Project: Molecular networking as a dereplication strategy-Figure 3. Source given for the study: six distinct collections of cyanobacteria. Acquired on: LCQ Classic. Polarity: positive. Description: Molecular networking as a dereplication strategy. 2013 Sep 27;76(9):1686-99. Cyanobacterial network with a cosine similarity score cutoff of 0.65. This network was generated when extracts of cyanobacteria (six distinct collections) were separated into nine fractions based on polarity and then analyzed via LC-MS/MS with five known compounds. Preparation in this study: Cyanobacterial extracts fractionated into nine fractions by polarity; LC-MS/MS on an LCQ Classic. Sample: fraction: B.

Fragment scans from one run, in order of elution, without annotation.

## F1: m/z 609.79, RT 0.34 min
m/z | abundance
247.69 | 71
266.82 | 54
284.63 | 128
291.76 | 58
298.67 | 70
307.62 | 141
321.43 | 78
325.05 | 46
354.85 | 1000
370.77 | 63
414.66 | 64
478.14 | 46
576.76 | 48
591.14 | 168

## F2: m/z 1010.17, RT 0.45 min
m/z | abundance
520.75 | 100
642.02 | 113
644.83 | 89
680.37 | 294
687.62 | 411
703.95 | 96
730.75 | 92
731.89 | 865
909.71 | 112
937.15 | 307
951.09 | 504
965.80 | 119
982.41 | 307
1010.10 | 1000

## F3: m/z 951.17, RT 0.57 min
m/z | abundance
613.09 | 119
627.05 | 1000
639.94 | 71
641.04 | 93
671.07 | 268
671.94 | 196
673.03 | 499
891.26 | 110
905.32 | 166
918.25 | 279
919.19 | 254
932.71 | 68
949.36 | 76
951.31 | 107

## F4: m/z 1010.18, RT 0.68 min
m/z | abundance
641.73 | 70
672.76 | 27
682.39 | 24
686.06 | 61
687.81 | 23
703.79 | 95
732.00 | 1000
922.11 | 63
946.06 | 18
951.08 | 106
965.73 | 42
992.28 | 33
1010.32 | 205

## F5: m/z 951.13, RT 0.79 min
m/z | abundance
627.03 | 921
641.01 | 198
671.12 | 212
672.07 | 418
673.00 | 1000
674.02 | 235
865.10 | 153
882.06 | 297
891.43 | 287
892.18 | 151
905.12 | 190
918.32 | 442
919.21 | 528
951.46 | 760

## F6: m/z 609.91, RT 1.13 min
m/z | abundance
238.34 | 83
265.11 | 22
267.13 | 30
284.50 | 138
291.82 | 37
298.36 | 79
307.54 | 179
321.54 | 35
324.97 | 57
338.77 | 48
354.06 | 21
354.81 | 1000
370.67 | 34
414.53 | 30

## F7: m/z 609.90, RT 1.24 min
m/z | abundance
224.56 | 64
238.46 | 83
261.34 | 124
284.63 | 131
289.75 | 50
298.62 | 33
307.72 | 225
321.50 | 74
325.18 | 109
344.87 | 29
354.86 | 1000
370.57 | 51
414.71 | 68
441.43 | 66

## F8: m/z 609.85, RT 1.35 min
m/z | abundance
237.51 | 40
268.90 | 71
282.66 | 44
284.61 | 203
291.65 | 45
298.47 | 58
307.77 | 261
309.07 | 31
321.41 | 43
354.82 | 1000
367.55 | 53
370.70 | 71
372.53 | 47
488.64 | 43

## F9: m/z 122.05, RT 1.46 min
m/z | abundance
98.90 | 5
101.62 | 211
108.89 | 12
110.37 | 197
116.08 | 6
122.04 | 1000

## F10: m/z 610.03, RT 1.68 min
m/z | abundance
238.53 | 57
268.85 | 48
284.63 | 200
291.84 | 35
298.53 | 61
307.67 | 166
321.34 | 67
325.39 | 81
354.78 | 1000
370.71 | 33
372.37 | 31
414.72 | 38
488.85 | 45
577.01 | 35

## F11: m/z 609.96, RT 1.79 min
m/z | abundance
238.53 | 63
268.92 | 27
284.65 | 173
291.80 | 25
298.52 | 65
307.63 | 163
321.39 | 48
325.35 | 36
354.18 | 19
354.81 | 1000
370.84 | 41
372.42 | 35
414.55 | 20
488.84 | 29

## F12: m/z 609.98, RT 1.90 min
m/z | abundance
238.48 | 56
266.69 | 20
268.82 | 39
284.56 | 157
298.40 | 73
307.70 | 151
309.49 | 70
325.23 | 36
354.82 | 1000
372.55 | 30
414.83 | 47
576.80 | 27
591.92 | 41
592.82 | 30

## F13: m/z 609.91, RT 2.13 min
m/z | abundance
238.56 | 45
243.76 | 36
261.53 | 44
266.84 | 31
284.59 | 245
298.50 | 237
307.67 | 123
321.44 | 88
324.87 | 68
354.81 | 1000
370.77 | 48
371.89 | 41
372.54 | 74
488.51 | 42

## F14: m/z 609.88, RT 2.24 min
m/z | abundance
238.42 | 96
260.60 | 23
268.78 | 87
284.59 | 256
298.41 | 155
307.62 | 225
321.43 | 66
354.80 | 1000
356.01 | 23
370.76 | 152
372.66 | 59
386.49 | 84
414.63 | 69
488.59 | 24

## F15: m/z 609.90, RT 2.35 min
m/z | abundance
268.96 | 159
271.02 | 33
284.51 | 189
297.90 | 44
298.69 | 85
307.63 | 123
321.35 | 48
325.20 | 68
352.33 | 61
354.78 | 1000
372.75 | 27
386.34 | 27
414.55 | 87
488.90 | 60

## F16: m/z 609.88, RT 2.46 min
m/z | abundance
220.59 | 48
266.48 | 20
284.59 | 369
298.53 | 227
321.49 | 133
325.54 | 54
354.79 | 1000
370.71 | 36
372.24 | 32
384.48 | 18
385.86 | 26
387.06 | 10
414.59 | 56
592.16 | 30

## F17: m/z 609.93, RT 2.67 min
m/z | abundance
238.49 | 37
266.78 | 23
268.91 | 72
284.67 | 167
298.53 | 146
307.68 | 66
321.68 | 39
354.77 | 1000
370.56 | 31
372.33 | 36
386.47 | 24
414.80 | 29
488.72 | 36
592.03 | 30

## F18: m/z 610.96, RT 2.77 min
m/z | abundance
238.62 | 130
266.92 | 69
268.83 | 88
269.93 | 49
284.67 | 353
285.53 | 160
298.48 | 135
299.61 | 93
307.52 | 90
325.33 | 57
354.85 | 1000
355.81 | 963
488.72 | 51
577.43 | 79

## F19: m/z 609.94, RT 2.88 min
m/z | abundance
238.68 | 95
268.92 | 99
284.64 | 263
298.50 | 104
307.75 | 94
321.43 | 26
325.04 | 29
354.17 | 30
354.82 | 1000
370.74 | 33
372.44 | 33
414.83 | 37
488.67 | 20
592.32 | 19

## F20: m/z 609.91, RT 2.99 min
m/z | abundance
238.53 | 100
266.86 | 62
268.79 | 223
284.58 | 384
298.44 | 215
307.72 | 174
308.82 | 56
321.54 | 112
325.72 | 127
354.79 | 1000
370.94 | 41
372.54 | 106
401.14 | 57
574.18 | 43

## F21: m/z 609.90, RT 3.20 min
m/z | abundance
238.01 | 33
268.83 | 120
284.66 | 242
298.58 | 78
307.70 | 101
326.10 | 45
354.78 | 1000
370.72 | 79
372.48 | 66
394.19 | 38
395.09 | 41
418.55 | 41
441.20 | 31
488.71 | 35

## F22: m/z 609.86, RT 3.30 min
m/z | abundance
235.84 | 36
267.01 | 27
284.70 | 360
291.62 | 48
297.11 | 68
298.34 | 78
307.49 | 133
320.74 | 97
354.77 | 1000
370.46 | 35
371.55 | 41
414.81 | 64
488.34 | 49
576.56 | 23

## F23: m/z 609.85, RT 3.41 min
m/z | abundance
238.33 | 60
268.89 | 113
284.68 | 256
290.34 | 15
298.55 | 78
307.69 | 104
309.24 | 22
321.60 | 25
322.33 | 17
325.23 | 91
354.82 | 1000
372.64 | 27
414.85 | 72
441.39 | 29

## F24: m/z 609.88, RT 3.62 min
m/z | abundance
261.50 | 31
268.95 | 42
284.49 | 191
298.46 | 45
307.68 | 204
312.57 | 26
321.32 | 79
324.58 | 64
354.78 | 1000
371.34 | 36
372.49 | 88
414.64 | 70
488.50 | 31
576.75 | 28

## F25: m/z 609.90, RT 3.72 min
m/z | abundance
238.59 | 45
268.70 | 33
284.73 | 210
298.53 | 98
307.65 | 204
325.28 | 62
354.76 | 1000
356.28 | 22
370.32 | 27
371.92 | 26
372.53 | 39
395.37 | 22
414.70 | 38
488.74 | 43

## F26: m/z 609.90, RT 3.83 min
m/z | abundance
268.82 | 53
284.62 | 148
291.66 | 66
298.46 | 109
307.80 | 178
309.20 | 38
321.42 | 49
325.37 | 86
354.77 | 1000
363.46 | 32
370.87 | 52
372.45 | 52
414.63 | 51
488.65 | 70

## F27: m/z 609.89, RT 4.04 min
m/z | abundance
238.57 | 51
261.75 | 26
266.97 | 22
268.92 | 66
284.61 | 139
298.42 | 107
307.70 | 103
321.52 | 30
325.44 | 41
354.79 | 1000
370.83 | 89
397.10 | 24
414.83 | 39
576.91 | 53

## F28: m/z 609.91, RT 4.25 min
m/z | abundance
238.31 | 46
268.91 | 112
284.61 | 153
298.48 | 48
307.61 | 192
309.35 | 18
319.47 | 26
321.50 | 96
325.45 | 26
354.78 | 1000
370.82 | 20
372.55 | 39
414.70 | 41
488.62 | 17

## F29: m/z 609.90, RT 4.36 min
m/z | abundance
238.32 | 69
267.01 | 31
268.89 | 76
284.54 | 212
289.78 | 25
298.54 | 80
307.65 | 252
309.35 | 52
325.07 | 121
354.80 | 1000
367.73 | 33
370.79 | 58
372.34 | 48
414.84 | 65

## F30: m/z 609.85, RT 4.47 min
m/z | abundance
238.65 | 55
266.87 | 28
268.96 | 38
284.62 | 189
298.30 | 119
302.24 | 58
307.58 | 227
320.56 | 39
321.54 | 33
354.81 | 1000
370.43 | 79
372.47 | 61
414.78 | 37
442.32 | 35
